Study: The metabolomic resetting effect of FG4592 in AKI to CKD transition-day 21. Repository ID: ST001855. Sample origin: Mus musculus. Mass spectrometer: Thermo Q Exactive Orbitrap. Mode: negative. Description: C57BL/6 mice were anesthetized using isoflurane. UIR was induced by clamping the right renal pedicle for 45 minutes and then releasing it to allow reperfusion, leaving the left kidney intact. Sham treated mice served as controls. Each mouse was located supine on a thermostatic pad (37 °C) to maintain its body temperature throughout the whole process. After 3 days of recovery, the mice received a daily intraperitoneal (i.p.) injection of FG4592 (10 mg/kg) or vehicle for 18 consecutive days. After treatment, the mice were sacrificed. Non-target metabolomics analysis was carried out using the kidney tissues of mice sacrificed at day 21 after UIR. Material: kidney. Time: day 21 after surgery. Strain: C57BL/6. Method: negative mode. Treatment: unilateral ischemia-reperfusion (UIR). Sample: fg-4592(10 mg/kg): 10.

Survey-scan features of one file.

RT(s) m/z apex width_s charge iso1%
36 137.034 1.4e5 45 - -
36 110.023 1.1e5 38 - -
36 351.861 7.2e4 30 - -
36 118.040 5.7e4 19 - -
36 147.019 4.6e4 16 - -
36 163.003 4.5e4 14 - -
36 240.871 3.8e4 32 - -
36 213.879 2.7e4 29 - -
36 166.061 2.6e4 10 - -
38 87.007 3.1e5 9 - -
38 171.019 2.1e5 18 1 13
38 139.002 5.4e4 39 - -
38 170.832 4.9e4 14 - -
38 123.019 3.8e4 27 - -
38 166.017 3.4e4 15 - -
38 188.034 3.1e4 13 - -
38 368.871 2.8e4 19 - -
38 179.034 2.7e4 19 - -
38 195.077 2.6e4 12 - -
38 194.082 2.6e4 34 - -
39 166.043 5.7e4 33 - -
39 154.946 4.7e4 30 - -
39 157.049 4.3e4 35 - -
39 237.871 2.6e4 27 - -
40 117.018 2.5e5 11 - -
40 168.040 2.8e4 20 - -
40 290.894 2.8e4 17 - -
40 172.039 2.6e4 18 - -
41 127.014 2.1e5 4 - -
41 163.014 3.8e4 31 - -
41 190.050 3.0e4 16 - -
42 164.057 8.4e4 27 - -
42 270.889 8.4e4 32 - -
42 138.030 4.7e4 26 - -
42 171.065 4.2e4 40 - -
42 218.103 3.6e4 40 - -
42 215.009 5.1e5 46 1 11
42 192.911 5.0e5 32 - -
42 142.050 3.8e5 13 - -
42 137.023 3.7e5 22 - -
